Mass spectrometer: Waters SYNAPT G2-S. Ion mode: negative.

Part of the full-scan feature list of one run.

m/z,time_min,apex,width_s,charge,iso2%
379.151,11.45,1.3e3,65,1,-
828.641,11.45,6.6e2,93,-,-
678.695,11.45,3.0e2,77,-,-
201.858,11.45,2.3e2,40,-,-
167.033,11.45,1.6e2,28,-,-
574.766,11.51,7.6e2,215,-,-
796.693,11.51,6.5e2,122,-,-
618.738,11.51,5.7e2,130,-,-
129.928,11.51,4.5e2,125,-,-
463.110,11.51,2.2e2,24,-,-
209.079,11.51,1.9e2,20,-,-
178.050,11.59,1.4e3,275,-,-
810.669,11.59,9.3e2,215,-,-
380.835,11.59,9.2e2,102,-,-
812.668,11.59,8.6e2,105,-,-
464.795,11.59,5.3e2,98,-,-
737.735,11.59,4.9e2,20,-,-
272.875,11.59,4.5e2,106,-,-
408.845,11.59,4.5e2,117,-,-
760.656,11.59,4.3e2,57,-,-
356.835,11.59,3.5e2,102,-,-
798.693,11.59,2.8e2,125,-,-
100.925,11.59,2.6e2,28,-,-
198.945,11.59,2.5e2,48,-,-
662.725,11.59,2.5e2,25,-,-
449.821,11.59,1.9e2,32,-,-
702.702,11.65,5.9e2,17,-,-
250.143,11.65,4.1e2,182,-,-
137.024,11.65,2.9e2,85,-,-
802.642,11.65,2.4e2,53,-,-
762.661,11.65,2.1e2,32,-,-
794.690,11.73,7.8e2,45,-,-
590.740,11.73,7.0e2,133,-,-
418.876,11.73,6.4e2,80,-,-
832.656,11.73,4.1e2,85,-,-
746.683,11.73,3.0e2,90,-,-
185.006,11.73,2.7e2,37,-,-
686.726,11.79,9.7e2,92,-,-
845.666,11.79,2.4e2,25,-,-
764.751,11.79,2.2e2,37,-,-
594.739,11.79,2.1e2,25,-,-
395.125,11.87,6.7e2,61,-,-
213.014,11.87,5.7e2,210,-,-
492.804,11.87,4.8e2,102,-,-
265.936,11.87,4.1e2,73,-,-
721.770,11.87,3.9e2,130,-,-
818.678,11.87,3.7e2,57,-,-
365.870,11.87,2.5e2,77,-,-
250.964,11.87,2.3e2,20,-,-
660.722,11.92,6.5e2,135,-,-
632.711,11.92,4.9e2,85,-,-
592.737,11.92,4.3e2,167,-,-
492.809,11.92,3.8e2,45,-,-
796.735,11.92,3.4e2,70,-,-
129.936,11.92,2.6e2,102,-,-
172.989,11.92,2.5e2,37,-,-
648.694,11.92,2.4e2,61,-,-
804.678,11.92,1.6e2,15,-,-
532.782,11.98,1.6e3,170,-,-
560.789,11.98,5.4e2,15,-,-
676.696,11.98,4.3e2,210,-,-
351.217,11.98,3.8e2,80,-,-
808.700,11.98,2.8e2,89,-,-
848.633,11.98,2.7e2,32,-,-
653.791,11.98,2.5e2,61,-,-
194.923,11.98,2.4e2,85,-,-
748.697,11.98,2.1e2,77,-,-
126.932,11.98,2.0e2,28,-,-
350.890,12.06,1.1e3,158,-,-
366.863,12.06,8.5e2,174,-,-
115.949,12.06,3.3e2,32,-,-
246.036,12.06,3.3e2,73,-,-
601.777,12.06,2.9e2,33,-,-
141.924,12.06,2.7e2,97,-,-
296.879,12.12,1.4e3,125,-,-
816.615,12.12,3.8e2,21,-,-
121.029,12.12,3.7e2,157,-,-
548.743,12.12,2.0e2,32,-,-
410.856,12.12,2.0e2,40,-,-
321.207,12.20,6.7e2,60,-,-
590.735,12.20,5.5e2,40,-,-
522.752,12.20,4.0e2,185,-,-
632.703,12.20,3.2e2,48,-,-
426.830,12.20,3.1e2,37,-,-
550.757,12.20,2.9e2,61,-,-
779.717,12.20,1.9e2,33,-,-
228.883,12.26,5.8e2,175,-,-
690.670,12.26,3.4e2,97,-,-
800.705,12.26,3.3e2,90,-,-
706.788,12.26,3.0e2,40,-,-
580.776,12.26,2.0e2,28,-,-
180.922,12.26,1.4e2,44,-,-
356.833,12.34,4.9e2,70,-,-
834.654,12.34,4.2e2,85,-,-
517.813,12.34,3.9e2,77,-,-
795.694,12.34,3.2e2,62,-,-
544.817,12.34,2.9e2,28,-,-
440.792,12.34,2.5e2,142,-,-
672.754,12.34,1.8e2,28,-,-
128.035,12.34,1.8e2,48,-,-
818.617,12.34,1.7e2,28,-,-
650.696,12.34,1.6e2,48,-,-
338.863,12.40,9.2e2,224,-,-
840.668,12.40,5.4e2,113,-,-
744.678,12.40,4.9e2,28,-,-
548.756,12.40,4.0e2,78,-,-
816.683,12.40,3.8e2,105,-,-
823.701,12.40,3.4e2,174,-,-
756.702,12.40,2.2e2,17,-,-
846.613,12.40,2.0e2,25,-,-
838.717,12.40,2.0e2,25,-,-
341.000,12.40,2.0e2,28,-,-
815.678,12.40,1.9e2,40,-,-
774.775,12.40,1.9e2,65,-,-
380.838,12.45,1.0e3,32,-,-
602.766,12.45,1.0e3,109,-,-
490.808,12.45,8.6e2,170,-,-
130.957,12.45,3.4e2,93,-,-
802.633,12.45,3.1e2,61,-,-
718.681,12.45,2.9e2,57,-,-
520.807,12.45,2.2e2,70,-,-
184.863,12.45,1.7e2,20,-,-
684.725,12.53,1.7e3,145,-,-
296.870,12.53,7.0e2,20,-,-
674.698,12.53,6.8e2,57,-,-
846.713,12.53,4.9e2,102,-,-
174.933,12.53,3.5e2,147,-,-
382.837,12.53,2.9e2,72,-,-
114.990,12.53,2.5e2,77,-,-
724.761,12.53,1.8e2,32,-,-
770.683,12.59,9.8e2,102,-,-
266.930,12.59,6.8e2,210,-,-
212.920,12.59,6.4e2,65,-,-
354.836,12.59,6.0e2,167,-,-
191.018,12.59,2.8e2,73,-,-
737.736,12.59,2.2e2,28,-,-
620.740,12.59,1.8e2,33,-,-
834.701,12.59,1.5e2,21,-,-
616.739,12.67,1.2e3,150,1,-
842.614,12.67,4.5e2,90,-,-
265.145,12.67,4.2e2,65,-,-
438.795,12.67,3.9e2,105,-,-
632.719,12.67,3.8e2,48,-,-
198.943,12.67,3.2e2,60,-,-
346.869,12.67,2.9e2,45,-,-
485.867,12.67,2.8e2,77,-,-
608.715,12.67,2.4e2,21,-,-
196.024,12.67,1.9e2,48,-,-
270.877,12.73,7.7e2,61,-,-
826.643,12.73,7.4e2,93,-,-
744.682,12.73,6.4e2,207,-,-
340.859,12.73,6.1e2,45,-,-
239.066,12.73,3.8e2,232,-,-
685.733,12.73,3.5e2,105,-,-
824.694,12.73,3.4e2,109,-,-
622.833,12.73,2.3e2,20,-,-
739.739,12.73,2.1e2,28,-,-
648.765,12.73,1.9e2,32,-,-
726.710,12.81,1.0e3,227,-,-
434.848,12.81,9.0e2,138,-,-
254.903,12.81,9.0e2,215,-,-
508.779,12.81,5.3e2,52,-,-
134.061,12.81,3.9e2,45,-,-
491.351,12.81,3.4e2,154,-,-
524.751,12.81,2.9e2,165,-,-
142.943,12.81,2.2e2,37,-,-
353.196,12.87,1.4e3,37,1,-
502.834,12.87,9.4e2,227,-,-
642.752,12.87,7.6e2,53,-,-
784.659,12.87,7.5e2,145,-,-
506.784,12.87,6.1e2,25,-,-
157.011,12.87,5.9e2,73,-,-
786.656,12.87,5.4e2,68,-,-
212.910,12.87,4.2e2,57,-,-
424.820,12.87,3.7e2,105,-,-
356.157,12.87,3.3e2,25,-,-
740.734,12.87,2.9e2,28,-,-
518.808,12.93,9.6e2,147,-,-
534.781,12.93,6.6e2,142,-,-
450.822,12.93,6.6e2,109,-,-
824.671,12.93,2.6e2,65,-,-
588.793,12.93,2.4e2,32,-,-
829.681,12.93,2.4e2,33,-,-
271.063,12.93,2.3e2,33,-,-
578.767,12.93,2.3e2,24,-,-
307.191,12.93,2.1e2,20,-,-
601.778,12.93,2.0e2,28,-,-
688.723,12.93,2.0e2,17,-,-
768.685,13.01,1.7e3,142,1,-
604.768,13.01,3.7e2,32,-,-
802.707,13.01,2.8e2,60,-,-
426.829,13.01,2.2e2,32,-,-
294.179,13.01,2.0e2,48,-,-
684.727,13.06,1.4e3,33,-,-
658.725,13.06,9.1e2,147,-,-
812.714,13.06,3.3e2,70,-,-
738.738,13.14,1.4e3,158,-,-
754.712,13.14,1.3e3,199,-,-
794.696,13.14,9.6e2,125,-,-
558.793,13.14,7.6e2,235,-,-
728.708,13.14,7.1e2,53,-,-
848.708,13.14,6.0e2,20,-,-
505.177,13.14,5.4e2,28,-,-
138.019,13.14,4.4e2,117,-,-
298.877,13.14,4.1e2,40,-,-
179.053,13.14,3.3e2,28,-,-
722.767,13.20,1.1e3,20,-,-
486.861,13.20,1.0e3,20,-,-
778.722,13.20,7.9e2,28,-,-
780.719,13.20,7.8e2,20,-,-
626.779,13.20,7.8e2,37,-,-
846.709,13.20,7.2e2,20,-,-
796.697,13.20,7.0e2,45,-,-
839.716,13.20,4.5e2,17,-,-
826.722,13.20,2.7e2,28,-,-
808.721,13.20,2.5e2,65,-,-
694.764,13.28,8.9e2,20,-,-
390.875,13.28,7.8e2,32,-,-
554.847,13.28,7.7e2,17,-,-
474.834,13.28,7.0e2,40,-,-
542.819,13.28,6.5e2,17,-,-
402.903,13.28,6.4e2,32,-,-
832.730,13.28,6.2e2,17,-,-
696.760,13.28,5.8e2,17,-,-
544.817,13.28,3.9e2,17,-,-
240.927,13.28,3.7e2,20,-,-
528.842,13.28,3.5e2,12,-,-
621.838,13.28,2.7e2,20,-,-
106.004,13.28,1.6e2,40,-,-
469.773,13.40,1.1e3,28,-,-
146.923,13.40,6.9e2,12,-,-
367.902,13.40,6.8e2,20,-,-
134.865,13.48,9.7e2,23,-,-
149.994,13.48,8.8e2,33,-,-
397.221,13.48,8.3e2,17,-,-
129.976,13.48,7.5e2,40,-,-
132.868,13.48,7.3e2,28,-,-
320.882,13.48,6.1e2,25,-,-
186.876,13.48,4.9e2,25,-,-
170.833,13.54,1.8e3,16,-,-
261.848,13.54,1.4e3,12,-,-
185.883,13.54,1.4e3,25,-,-
229.872,13.54,1.4e3,20,-,-
172.830,13.54,1.4e3,12,-,-
164.927,13.54,1.3e3,20,-,-
342.820,13.54,1.3e3,16,-,-
173.870,13.54,1.2e3,25,-,-
184.876,13.54,1.0e3,16,-,-
118.927,13.54,7.0e2,20,-,-
187.880,13.54,5.3e2,16,-,-
265.825,13.54,5.0e2,23,-,-
225.896,13.62,1.9e3,20,-,-
224.060,13.62,1.7e3,16,2,-
217.862,13.62,1.2e3,16,-,-
137.899,13.62,9.0e2,23,-,-
215.866,13.62,8.9e2,20,-,-
238.075,13.62,8.4e2,16,-,-
410.807,13.62,6.2e2,16,-,-
392.774,13.62,5.4e2,36,-,-
344.817,13.62,4.3e2,13,-,-
199.940,13.62,3.1e2,48,-,-
311.831,13.62,3.0e2,36,-,-
407.809,13.62,3.0e2,39,-,-
281.852,13.62,2.9e2,28,-,-
143.935,13.68,1.2e3,44,-,-
488.820,13.68,1.2e3,28,-,-
365.881,13.68,1.2e3,64,-,-
350.853,13.68,1.2e3,24,-,-
307.852,13.68,1.1e3,28,-,-
240.903,13.68,1.1e3,41,-,-
218.867,13.68,9.9e2,28,-,-
263.863,13.68,9.1e2,28,-,-
294.827,13.68,8.6e2,49,-,-
605.744,13.68,8.0e2,23,-,-
206.971,13.68,7.4e2,39,-,-
191.934,13.68,7.4e2,24,-,-
395.774,13.68,6.8e2,31,-,-
482.803,13.68,6.6e2,28,-,-
233.929,13.68,6.3e2,49,-,-
339.823,13.68,4.8e2,23,-,-
260.861,13.68,4.6e2,33,-,-
250.838,13.68,4.0e2,23,-,-
391.836,13.68,3.9e2,20,-,-
174.878,13.68,3.8e2,20,-,-
550.790,13.68,3.7e2,39,-,-
308.859,13.68,3.6e2,23,-,-
388.796,13.68,3.2e2,31,-,-
354.853,13.68,3.2e2,31,-,-
437.842,13.68,2.4e2,43,-,-
369.853,13.68,2.3e2,36,-,-
149.907,13.75,1.1e3,33,-,-
194.904,13.75,8.4e2,59,-,-
323.851,13.75,6.2e2,39,-,-
237.906,13.75,6.0e2,36,-,-
161.925,13.75,6.0e2,48,-,-
354.832,13.75,5.4e2,28,-,-
278.851,13.75,5.2e2,48,-,-
556.805,13.75,4.9e2,31,-,-
258.913,13.75,3.5e2,44,-,-
456.781,13.75,3.0e2,28,-,-
486.780,13.75,2.8e2,28,-,-
247.890,13.75,2.4e2,24,-,-
506.765,13.75,2.4e2,24,-,-
422.838,13.75,2.2e2,28,-,-
205.931,13.75,2.0e2,36,-,-
357.865,13.75,1.9e2,43,-,-
576.746,13.75,1.8e2,39,-,-
495.837,13.75,1.7e2,71,-,-
424.811,13.81,1.6e3,36,-,-
492.797,13.81,8.6e2,60,-,-
241.899,13.81,4.8e2,51,-,-
475.794,13.81,3.5e2,36,-,-
414.755,13.81,2.9e2,28,-,-
427.746,13.81,2.8e2,20,-,-
504.790,13.81,1.8e2,31,-,-
117.935,13.87,6.7e2,43,-,-
574.749,13.87,3.8e2,39,-,-
227.883,13.87,3.1e2,28,-,-
433.866,13.87,2.4e2,20,-,-
531.749,13.87,2.0e2,20,-,-
153.921,13.87,1.9e2,28,-,-
491.797,13.87,1.7e2,67,-,-
196.920,13.87,1.5e2,35,-,-
167.918,13.95,7.6e2,56,-,-
624.790,13.95,2.9e2,28,-,-
349.847,13.95,2.5e2,28,-,-
372.899,13.95,2.1e2,20,-,-
642.734,13.95,2.1e2,36,-,-
673.731,13.95,1.8e2,20,-,-
595.791,13.95,1.8e2,35,-,-
328.901,13.95,1.3e2,31,-,-
443.857,14.00,5.7e2,28,-,-
459.825,14.00,4.4e2,36,-,-
241.881,14.00,4.1e2,56,-,-
426.793,14.00,1.7e2,31,-,-
241.906,14.00,1.6e2,21,-,-
396.885,14.00,1.6e2,44,-,-
208.930,14.00,1.3e2,28,-,-
315.882,14.00,1.1e2,28,-,-
163.941,14.08,6.2e2,39,-,-
152.923,14.08,3.0e2,72,-,-
197.909,14.08,2.7e2,39,-,-
496.776,14.08,2.0e2,56,-,-
501.854,14.08,1.7e2,32,-,-
287.889,14.08,1.6e2,23,-,-
745.629,14.08,1.5e2,31,-,-
104.954,14.08,1.4e2,55,-,-
595.684,14.08,1.4e2,36,-,-
285.905,14.14,3.5e2,52,-,-
341.859,14.14,1.7e2,39,-,-
197.892,14.14,1.2e2,60,-,-
273.864,14.22,2.3e2,31,-,-
165.902,14.27,1.8e2,28,-,-
232.913,14.27,1.8e2,23,-,-
412.967,14.27,1.4e2,23,-,-
331.859,14.33,2.3e2,47,-,-
244.878,14.41,3.4e2,32,-,-
398.856,14.41,2.3e2,39,-,-
112.052,14.41,1.7e2,44,-,-
440.882,14.41,1.7e2,32,-,-
627.772,14.41,1.2e2,28,-,-
433.869,14.47,4.2e2,20,-,-
197.901,14.54,2.2e2,36,-,-
247.892,14.54,1.8e2,28,-,-
238.930,14.68,3.4e2,24,-,-
382.981,14.68,1.3e2,24,-,-
565.796,14.68,8.9e1,28,-,-
